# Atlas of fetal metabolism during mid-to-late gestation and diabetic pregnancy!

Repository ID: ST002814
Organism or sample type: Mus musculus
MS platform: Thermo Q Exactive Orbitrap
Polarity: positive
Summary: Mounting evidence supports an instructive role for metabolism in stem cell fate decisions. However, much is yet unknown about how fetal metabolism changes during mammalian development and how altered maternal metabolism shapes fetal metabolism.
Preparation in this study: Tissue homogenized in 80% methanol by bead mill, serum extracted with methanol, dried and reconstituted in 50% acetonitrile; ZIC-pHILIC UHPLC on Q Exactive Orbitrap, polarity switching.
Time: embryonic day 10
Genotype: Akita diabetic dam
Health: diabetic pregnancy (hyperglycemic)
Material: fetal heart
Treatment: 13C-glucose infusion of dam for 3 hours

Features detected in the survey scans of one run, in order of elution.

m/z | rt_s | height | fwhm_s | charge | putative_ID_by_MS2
118.087 | 18 | 4.3e5 | 74 | - | C5H12NO2+
171.113 | 52 | 9.4e5 | 74 | - | C8H15N2O2+
590.361 | 79 | 1.3e6 | 9 | - |
509.279 | 79 | 6.6e5 | 12 | - |
532.355 | 82 | 1.2e6 | 12 | - |
290.189 | 82 | 1.1e6 | 12 | - |
328.200 | 82 | 5.9e5 | 12 | - |
504.324 | 85 | 1.9e8 | 17 | 1 |
654.332 | 85 | 1.2e8 | 17 | 1 |
637.304 | 85 | 7.6e6 | 17 | 1 |
72.703 | 85 | 7.1e6 | 14 | - |
487.297 | 85 | 5.3e6 | 20 | 1 |
389.254 | 85 | 5.0e6 | 12 | 3 |
351.243 | 85 | 3.8e6 | 14 | 3 |
294.861 | 85 | 2.7e6 | 17 | 3 |
72.814 | 85 | 2.6e6 | 14 | - |
672.343 | 85 | 2.3e6 | 14 | 1 |
263.684 | 85 | 1.7e6 | 12 | - |
384.582 | 85 | 1.5e6 | 15 | - |
334.730 | 85 | 1.5e6 | 12 | - |
483.647 | 85 | 1.5e6 | 14 | 3 |
973.587 | 85 | 1.4e6 | 14 | 1 |
445.636 | 85 | 1.3e6 | 25 | 3 |
292.443 | 85 | 1.2e6 | 12 | - |
350.207 | 85 | 1.1e6 | 14 | - |
70.926 | 85 | 8.8e5 | 14 | - |
990.615 | 85 | 8.2e5 | 12 | - |
491.796 | 85 | 7.9e5 | 17 | - |
427.265 | 85 | 7.3e5 | 12 | - |
850.252 | 85 | 7.2e5 | 12 | - |
851.252 | 85 | 6.6e5 | 12 | - |
852.250 | 85 | 6.0e5 | 12 | - |
405.525 | 85 | 4.8e5 | 12 | - |
433.783 | 85 | 4.1e5 | 12 | - |
638.337 | 88 | 1.6e7 | 17 | 1 |
441.788 | 88 | 5.1e6 | 17 | 2 |
256.851 | 88 | 4.2e6 | 14 | 3 |
300.199 | 88 | 3.7e6 | 16 | 2 |
526.361 | 88 | 2.7e6 | 19 | 2 |
583.377 | 88 | 2.5e6 | 16 | 2 |
628.195 | 88 | 2.3e6 | 17 | 1 |
702.214 | 88 | 2.2e6 | 17 | 1 |
782.571 | 88 | 2.2e6 | 22 | 1 |
621.310 | 88 | 2.0e6 | 17 | 1 |
419.316 | 88 | 2.0e6 | 19 | 1 |
391.285 | 88 | 2.0e6 | 22 | 1 |
680.480 | 88 | 1.9e6 | 14 | 1 |
434.780 | 88 | 1.6e6 | 20 | 2 |
544.364 | 88 | 1.6e6 | 16 | - |
801.553 | 88 | 1.4e6 | 14 | 1 |
776.233 | 88 | 1.4e6 | 14 | 1 |
806.570 | 88 | 1.3e6 | 22 | - |
527.337 | 88 | 1.3e6 | 14 | 1 |
540.427 | 88 | 9.0e5 | 20 | - |
554.176 | 88 | 9.0e5 | 22 | - |
467.279 | 88 | 8.7e5 | 22 | - |
525.354 | 88 | 8.7e5 | 11 | - |
338.342 | 88 | 7.9e5 | 13 | - |
350.571 | 88 | 6.4e5 | 8 | - |
149.096 | 88 | 6.2e5 | 16 | - |
498.804 | 88 | 5.7e5 | 14 | - |
612.164 | 88 | 4.9e5 | 20 | - |
663.454 | 88 | 3.9e5 | 11 | - |
512.417 | 88 | 3.6e5 | 17 | - |
502.317 | 90 | 9.7e7 | 19 | 1 |
452.322 | 90 | 2.0e7 | 19 | 1 |
485.290 | 90 | 1.4e7 | 22 | 1 | C29H41O6+
918.577 | 90 | 1.2e7 | 16 | 1 |
768.569 | 90 | 1.2e7 | 19 | 1 |
384.772 | 90 | 1.0e7 | 19 | 2 |
902.582 | 90 | 3.4e6 | 16 | 1 |
599.391 | 90 | 2.1e6 | 16 | 1 |
972.482 | 90 | 1.4e6 | 14 | 2 |
422.347 | 90 | 1.4e6 | 27 | - |
379.248 | 90 | 1.3e6 | 21 | - |
399.251 | 90 | 1.3e6 | 16 | - |
293.191 | 90 | 1.2e6 | 35 | 2 |
900.567 | 90 | 1.1e6 | 19 | 1 |
667.951 | 90 | 9.5e5 | 22 | - |
756.554 | 90 | 9.5e5 | 22 | 1 |
808.584 | 90 | 9.0e5 | 27 | 1 |
91.288 | 90 | 8.9e5 | 24 | - |
732.551 | 90 | 8.6e5 | 24 | - |
281.248 | 90 | 8.6e5 | 13 | - |
724.967 | 90 | 8.5e5 | 16 | 2 |
383.765 | 90 | 8.3e5 | 30 | 2 |
504.447 | 90 | 8.0e5 | 17 | - |
730.537 | 90 | 6.7e5 | 22 | - |
376.342 | 90 | 6.6e5 | 43 | - |
464.197 | 90 | 6.3e5 | 21 | - |
189.112 | 90 | 6.1e5 | 20 | - |
102.063 | 90 | 5.9e5 | 11 | - |
614.448 | 90 | 5.3e5 | 16 | - |
600.469 | 90 | 5.3e5 | 14 | - |
578.374 | 90 | 5.3e5 | 14 | - |
572.437 | 90 | 5.0e5 | 21 | - |
658.510 | 90 | 4.6e5 | 13 | - |
526.432 | 90 | 4.3e5 | 13 | - |
766.554 | 93 | 9.7e6 | 21 | 1 |
466.176 | 93 | 7.2e6 | 21 | 1 |
916.562 | 93 | 5.9e6 | 19 | 1 |
390.321 | 93 | 4.3e6 | 24 | 1 |
299.258 | 93 | 4.3e6 | 21 | 1 |
284.295 | 93 | 3.6e6 | 30 | 1 |
280.315 | 93 | 3.6e6 | 11 | - |
280.389 | 93 | 2.6e6 | 27 | - |
758.569 | 93 | 2.4e6 | 24 | 1 | PC 34:2, C42H80NO8P [M+H]+
265.253 | 93 | 2.3e6 | 30 | 1 |
450.379 | 93 | 2.2e6 | 21 | 1 |
468.192 | 93 | 2.1e6 | 21 | - |
297.243 | 93 | 2.0e6 | 21 | - |
282.406 | 93 | 2.0e6 | 30 | - |
451.164 | 93 | 1.7e6 | 16 | - |
280.326 | 93 | 1.4e6 | 24 | - |
362.759 | 93 | 1.4e6 | 24 | 2 |
357.300 | 93 | 1.2e6 | 24 | - |
310.310 | 93 | 1.2e6 | 27 | - |
279.233 | 93 | 1.1e6 | 24 | - |
558.422 | 93 | 1.1e6 | 24 | - |
337.201 | 93 | 1.0e6 | 24 | - |
362.290 | 93 | 9.7e5 | 16 | - |
380.337 | 93 | 9.2e5 | 19 | - |
153.091 | 93 | 9.1e5 | 27 | - |
585.375 | 93 | 9.1e5 | 19 | - |
282.300 | 93 | 8.9e5 | 24 | - |
83.085 | 93 | 8.8e5 | 16 | - |
484.385 | 93 | 8.8e5 | 21 | - |
591.583 | 93 | 8.6e5 | 27 | - |
456.353 | 93 | 8.2e5 | 21 | - |
247.242 | 93 | 7.8e5 | 21 | - |
563.691 | 93 | 7.7e5 | 16 | - |
272.230 | 93 | 7.7e5 | 16 | - |
728.405 | 93 | 7.4e5 | 19 | - |
348.311 | 93 | 7.1e5 | 30 | - |
253.216 | 93 | 6.9e5 | 30 | - |
542.427 | 93 | 6.9e5 | 27 | - |
471.307 | 93 | 6.7e5 | 11 | - |
576.370 | 93 | 6.3e5 | 22 | 2 |
481.374 | 93 | 6.1e5 | 22 | - |
444.332 | 93 | 6.0e5 | 16 | - |
609.520 | 93 | 5.6e5 | 21 | - |
283.334 | 93 | 5.6e5 | 24 | - |
514.395 | 93 | 5.5e5 | 11 | - |
282.254 | 93 | 5.2e5 | 30 | - |
352.321 | 93 | 5.1e5 | 13 | - |
336.326 | 93 | 4.8e5 | 19 | - |
364.342 | 93 | 4.8e5 | 11 | - |
532.385 | 93 | 4.6e5 | 13 | - |
418.244 | 93 | 4.1e5 | 16 | - |
282.279 | 96 | 4.2e8 | 30 | 1 |
563.551 | 96 | 1.7e8 | 24 | 1 |
561.536 | 96 | 1.0e8 | 24 | 1 |
298.274 | 96 | 3.6e7 | 24 | 1 |
559.520 | 96 | 2.3e7 | 24 | 1 |
299.306 | 96 | 2.1e7 | 30 | 1 | C18H39N2O+
404.219 | 96 | 9.8e6 | 24 | 1 |
537.536 | 96 | 7.7e6 | 27 | 1 |
784.560 | 96 | 3.9e6 | 19 | 1 |
764.540 | 96 | 3.2e6 | 19 | 1 |
330.264 | 96 | 2.9e6 | 24 | - |
271.227 | 96 | 2.4e6 | 24 | - |
280.140 | 96 | 2.3e6 | 24 | 1 |
288.253 | 96 | 1.9e6 | 21 | - |
286.238 | 96 | 1.8e6 | 21 | - |
579.547 | 96 | 1.8e6 | 24 | 1 |
375.311 | 96 | 1.7e6 | 21 | - |
341.243 | 96 | 1.6e6 | 27 | - |
373.295 | 96 | 1.6e6 | 24 | - |
668.464 | 96 | 1.5e6 | 22 | 1 |
416.228 | 96 | 1.5e6 | 21 | - |
368.301 | 96 | 1.5e6 | 21 | - |
498.364 | 96 | 1.5e6 | 21 | - |
500.379 | 96 | 1.4e6 | 21 | - |
280.284 | 96 | 1.4e6 | 22 | - |
336.311 | 96 | 1.3e6 | 21 | - |
269.211 | 96 | 1.3e6 | 19 | - |
280.199 | 96 | 1.2e6 | 13 | - |
355.284 | 96 | 1.2e6 | 16 | - |
782.549 | 96 | 1.2e6 | 13 | - |
295.227 | 96 | 1.1e6 | 19 | - |
332.150 | 96 | 1.1e6 | 22 | - |
666.448 | 96 | 1.1e6 | 22 | - |
184.170 | 96 | 9.7e5 | 27 | - |
286.274 | 96 | 8.9e5 | 21 | - |
392.337 | 96 | 8.4e5 | 27 | - |
279.159 | 96 | 8.3e5 | 24 | - |
616.463 | 96 | 8.3e5 | 21 | - |
70.569 | 96 | 8.1e5 | 27 | - |
611.536 | 96 | 8.1e5 | 21 | - |
730.421 | 96 | 7.6e5 | 21 | - |
374.265 | 96 | 7.4e5 | 22 | - |
280.238 | 96 | 7.4e5 | 24 | - |
196.170 | 96 | 7.1e5 | 27 | - |
807.573 | 96 | 6.8e5 | 22 | - |
468.390 | 96 | 6.5e5 | 19 | - |
300.253 | 96 | 6.4e5 | 24 | - |
386.209 | 96 | 6.0e5 | 27 | - |
72.044 | 96 | 6.0e5 | 32 | - |
424.364 | 96 | 5.8e5 | 21 | - |
607.505 | 96 | 5.2e5 | 19 | - |
